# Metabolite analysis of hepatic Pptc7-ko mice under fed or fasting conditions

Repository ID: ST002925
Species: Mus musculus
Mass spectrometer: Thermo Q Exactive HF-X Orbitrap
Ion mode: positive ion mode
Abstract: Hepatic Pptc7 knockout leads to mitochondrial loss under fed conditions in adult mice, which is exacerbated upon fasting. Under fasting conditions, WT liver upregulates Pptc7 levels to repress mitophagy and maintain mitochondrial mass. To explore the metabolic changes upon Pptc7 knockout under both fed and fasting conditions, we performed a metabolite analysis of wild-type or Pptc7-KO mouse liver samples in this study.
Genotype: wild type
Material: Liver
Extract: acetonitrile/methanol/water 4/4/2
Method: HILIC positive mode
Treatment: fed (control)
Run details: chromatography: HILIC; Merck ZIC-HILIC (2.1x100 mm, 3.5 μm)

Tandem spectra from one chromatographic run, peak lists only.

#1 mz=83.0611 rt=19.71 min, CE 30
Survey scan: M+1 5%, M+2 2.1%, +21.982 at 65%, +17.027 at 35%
83.061  100
56.050  5
55.055  1

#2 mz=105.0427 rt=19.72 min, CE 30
61.085  100
60.082  89

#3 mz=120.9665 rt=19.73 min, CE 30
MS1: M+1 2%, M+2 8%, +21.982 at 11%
103.041  12
103.037  15
101.022  14
97.995  22
97.011  100
96.012  55
54.030  10

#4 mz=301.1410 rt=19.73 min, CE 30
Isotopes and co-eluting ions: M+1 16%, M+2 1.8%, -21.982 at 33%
301.141  100
149.024  6
136.940  79

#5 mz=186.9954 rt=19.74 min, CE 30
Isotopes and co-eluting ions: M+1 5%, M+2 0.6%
104.993  100

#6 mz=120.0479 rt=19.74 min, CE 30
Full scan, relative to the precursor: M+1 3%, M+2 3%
120.048  100
102.037  4
100.022  2
96.996  4
96.012  30
78.985  1
78.001  2

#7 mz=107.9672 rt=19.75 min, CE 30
98.095  30
81.045  100
80.050  73

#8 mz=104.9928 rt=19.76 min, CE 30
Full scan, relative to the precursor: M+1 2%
95.040  49
79.055  66
65.061  45
61.085  100
60.081  50
58.066  51
57.982  48

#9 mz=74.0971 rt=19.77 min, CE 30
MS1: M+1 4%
74.097  100
70.066  1
57.045  2
57.034  10
56.050  19

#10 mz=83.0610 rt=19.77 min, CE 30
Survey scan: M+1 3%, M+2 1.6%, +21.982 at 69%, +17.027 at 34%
83.061  100
56.050  5
55.055  1

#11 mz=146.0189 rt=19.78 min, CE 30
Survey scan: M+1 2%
100.076  32
87.045  71
86.061  100
57.034  55
56.050  34

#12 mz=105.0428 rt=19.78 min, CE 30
79.055  40
71.995  34
63.905  29
61.085  100
60.081  40
59.069  37

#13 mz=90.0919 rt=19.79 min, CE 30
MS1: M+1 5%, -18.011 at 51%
90.092  45
72.081  100
70.066  9

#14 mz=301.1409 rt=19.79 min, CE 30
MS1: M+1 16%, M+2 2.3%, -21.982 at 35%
301.141  100
228.281  8
228.269  9
136.940  76
89.058  6

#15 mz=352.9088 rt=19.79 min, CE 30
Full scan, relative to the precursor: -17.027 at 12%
352.909  100
324.010  32
271.246  42
185.960  40
60.078  26
59.981  24

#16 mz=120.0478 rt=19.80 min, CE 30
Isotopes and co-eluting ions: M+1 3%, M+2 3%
120.048  100
102.037  4
100.022  2
96.996  4
96.012  30
78.001  2

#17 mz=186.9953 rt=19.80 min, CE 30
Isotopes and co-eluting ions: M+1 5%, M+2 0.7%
104.993  100

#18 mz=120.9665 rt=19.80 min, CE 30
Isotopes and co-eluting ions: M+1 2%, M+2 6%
103.037  23
101.025  12
97.995  13
97.011  100
96.012  65
86.048  10

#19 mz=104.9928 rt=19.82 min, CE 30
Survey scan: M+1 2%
85.119  51
61.085  56
60.082  100

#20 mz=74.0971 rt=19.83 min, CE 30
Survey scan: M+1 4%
74.097  100
57.045  3
57.034  11
56.050  18

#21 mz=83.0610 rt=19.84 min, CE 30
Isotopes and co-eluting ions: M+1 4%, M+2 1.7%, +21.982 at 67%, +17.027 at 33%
83.061  100
56.050  5
55.055  1

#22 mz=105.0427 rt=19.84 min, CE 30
79.055  69
61.085  100
60.082  92

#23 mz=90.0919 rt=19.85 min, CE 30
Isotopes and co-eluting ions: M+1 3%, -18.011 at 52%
90.092  45
72.081  100
70.066  9

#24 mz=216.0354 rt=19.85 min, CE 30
198.025  100
180.014  7
174.973  8
120.048  4

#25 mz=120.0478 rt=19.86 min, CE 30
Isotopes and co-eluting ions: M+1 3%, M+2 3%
120.048  100
102.037  4
100.022  2
96.996  4
96.012  30
78.985  1
78.001  2

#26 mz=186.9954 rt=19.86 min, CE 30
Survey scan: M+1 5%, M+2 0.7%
104.993  100

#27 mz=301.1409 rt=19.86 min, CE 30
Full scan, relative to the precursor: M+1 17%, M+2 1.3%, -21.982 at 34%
301.142  100
287.323  7
278.857  7
185.916  7
136.940  70
136.176  6

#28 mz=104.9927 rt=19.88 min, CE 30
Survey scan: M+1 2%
85.882  65
61.085  100
60.082  84

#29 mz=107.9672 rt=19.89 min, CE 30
81.045  100
80.050  47
53.039  31

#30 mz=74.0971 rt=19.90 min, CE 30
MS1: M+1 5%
74.097  100
70.066  1
57.045  5
57.034  12
56.050  22

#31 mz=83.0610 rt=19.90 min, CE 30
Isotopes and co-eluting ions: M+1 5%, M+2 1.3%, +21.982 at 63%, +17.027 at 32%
83.061  100
56.050  5
55.055  1

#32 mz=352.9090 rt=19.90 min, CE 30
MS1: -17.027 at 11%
352.908  100
342.459  25
287.523  28
134.320  23
127.661  22
108.581  21
84.635  23
83.895  25
71.896  22
56.195  23

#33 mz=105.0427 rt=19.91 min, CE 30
61.085  61
60.082  100

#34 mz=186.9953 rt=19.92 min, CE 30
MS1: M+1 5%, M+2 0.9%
104.993  100

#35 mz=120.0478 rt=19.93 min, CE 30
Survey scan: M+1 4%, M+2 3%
120.048  100
102.037  4
100.022  2
96.996  4
96.012  31
78.985  1
78.001  2

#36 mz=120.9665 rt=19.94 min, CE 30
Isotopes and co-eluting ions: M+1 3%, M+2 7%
105.115  12
103.041  12
99.963  12
97.995  15
97.011  100
96.996  16
96.012  84

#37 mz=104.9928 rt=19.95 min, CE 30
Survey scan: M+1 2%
96.104  54
61.085  63
60.081  100

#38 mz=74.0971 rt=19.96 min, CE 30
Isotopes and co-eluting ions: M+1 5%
74.097  100
57.045  4
57.034  11
56.050  20

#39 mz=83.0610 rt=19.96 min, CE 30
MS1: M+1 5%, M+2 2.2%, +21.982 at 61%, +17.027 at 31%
83.061  100
56.050  5
55.055  1

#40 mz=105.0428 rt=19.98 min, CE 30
77.941  39
73.949  41
61.085  100
60.082  75
59.069  43
